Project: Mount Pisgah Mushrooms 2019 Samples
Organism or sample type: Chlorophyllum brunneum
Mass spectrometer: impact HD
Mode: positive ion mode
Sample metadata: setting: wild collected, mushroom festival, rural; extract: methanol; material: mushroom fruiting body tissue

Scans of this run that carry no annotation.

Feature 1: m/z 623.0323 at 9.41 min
#mass | norm. int.
289.933 | 42
291.926 | 49
331.942 | 113
351.951 | 94
353.944 | 44
373.955 | 42
393.963 | 212
395.960 | 46
413.970 | 140
415.967 | 130
455.984 | 162
457.978 | 64
475.990 | 205
477.984 | 315
540.004 | 812
541.006 | 90
558.017 | 252
623.032 | 1000

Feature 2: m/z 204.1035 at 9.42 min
#mass | norm. int.
84.928 | 545
98.067 | 210
98.958 | 215
102.025 | 77
102.942 | 67
116.945 | 74
116.973 | 82
118.039 | 69
132.944 | 142
133.950 | 150
134.944 | 70
135.949 | 109
136.957 | 75
144.967 | 68
145.942 | 94
150.957 | 97
158.095 | 1000
162.980 | 69

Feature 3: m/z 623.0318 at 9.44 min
#mass | norm. int.
289.932 | 38
331.943 | 72
351.951 | 84
393.964 | 167
413.970 | 116
415.965 | 103
455.983 | 151
457.979 | 44
475.989 | 160
477.986 | 290
540.004 | 779
541.004 | 86
558.015 | 233
559.015 | 42
623.033 | 1000

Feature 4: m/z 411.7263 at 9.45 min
#mass | norm. int.
95.055 | 143
107.055 | 148
136.905 | 743
154.920 | 477
172.931 | 274
190.945 | 202
192.937 | 178
195.950 | 298
210.948 | 138
213.960 | 228
223.945 | 452
228.959 | 180
241.956 | 445
259.971 | 177
263.224 | 199
319.183 | 380
337.195 | 1000
339.203 | 141

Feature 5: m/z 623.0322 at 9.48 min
#mass | norm. int.
289.930 | 45
290.915 | 44
331.944 | 99
351.951 | 62
353.945 | 55
393.963 | 170
413.972 | 85
415.965 | 94
455.980 | 176
457.977 | 56
475.991 | 152
477.985 | 275
540.003 | 836
541.010 | 102
558.016 | 287
623.031 | 1000

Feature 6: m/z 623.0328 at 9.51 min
#mass | norm. int.
269.922 | 44
289.931 | 43
331.944 | 101
351.950 | 77
353.947 | 42
373.955 | 40
393.966 | 175
413.970 | 147
415.966 | 106
455.981 | 176
457.973 | 48
475.990 | 156
477.986 | 349
540.004 | 870
541.001 | 61
558.015 | 262
623.031 | 1000

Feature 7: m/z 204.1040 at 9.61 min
#mass | norm. int.
71.920 | 146
84.928 | 258
97.903 | 102
98.067 | 283
98.957 | 145
102.024 | 74
114.932 | 154
115.915 | 120
116.043 | 75
116.947 | 613
125.910 | 69
132.944 | 1000
133.930 | 71
134.958 | 158
142.941 | 333
150.956 | 325
158.095 | 702
160.942 | 59

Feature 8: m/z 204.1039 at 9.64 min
#mass | norm. int.
71.920 | 76
72.903 | 90
84.928 | 264
98.066 | 286
114.931 | 292
115.915 | 93
116.947 | 721
125.910 | 93
131.945 | 99
132.943 | 1000
133.933 | 91
134.960 | 131
142.939 | 270
144.967 | 83
146.926 | 102
150.956 | 349
158.094 | 675
159.098 | 117

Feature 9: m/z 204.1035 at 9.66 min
#mass | norm. int.
72.905 | 89
84.928 | 167
97.903 | 54
98.067 | 285
98.954 | 62
102.026 | 97
113.935 | 62
114.930 | 151
115.915 | 102
116.947 | 676
131.950 | 88
132.943 | 1000
133.927 | 57
134.962 | 61
142.940 | 226
144.968 | 50
150.958 | 215
158.094 | 722

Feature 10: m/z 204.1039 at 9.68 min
#mass | norm. int.
69.038 | 109
84.928 | 391
89.934 | 77
97.903 | 75
98.066 | 481
98.954 | 94
105.040 | 78
114.931 | 266
115.915 | 87
116.947 | 537
131.949 | 85
132.944 | 1000
133.927 | 102
134.959 | 80
142.940 | 301
150.956 | 352
158.094 | 854
160.942 | 106

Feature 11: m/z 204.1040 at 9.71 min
#mass | norm. int.
69.037 | 89
84.928 | 310
88.008 | 74
89.931 | 70
97.903 | 76
98.066 | 197
98.957 | 94
102.025 | 82
113.938 | 71
114.932 | 224
115.915 | 83
116.041 | 67
116.947 | 445
132.944 | 737
142.939 | 181
150.956 | 227
158.095 | 1000
159.098 | 77

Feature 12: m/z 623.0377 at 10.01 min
#mass | norm. int.
289.933 | 51
331.944 | 84
351.954 | 50
393.965 | 164
413.974 | 101
415.969 | 93
455.984 | 140
457.982 | 51
475.994 | 179
477.989 | 341
540.008 | 859
541.009 | 99
558.018 | 285
623.037 | 1000
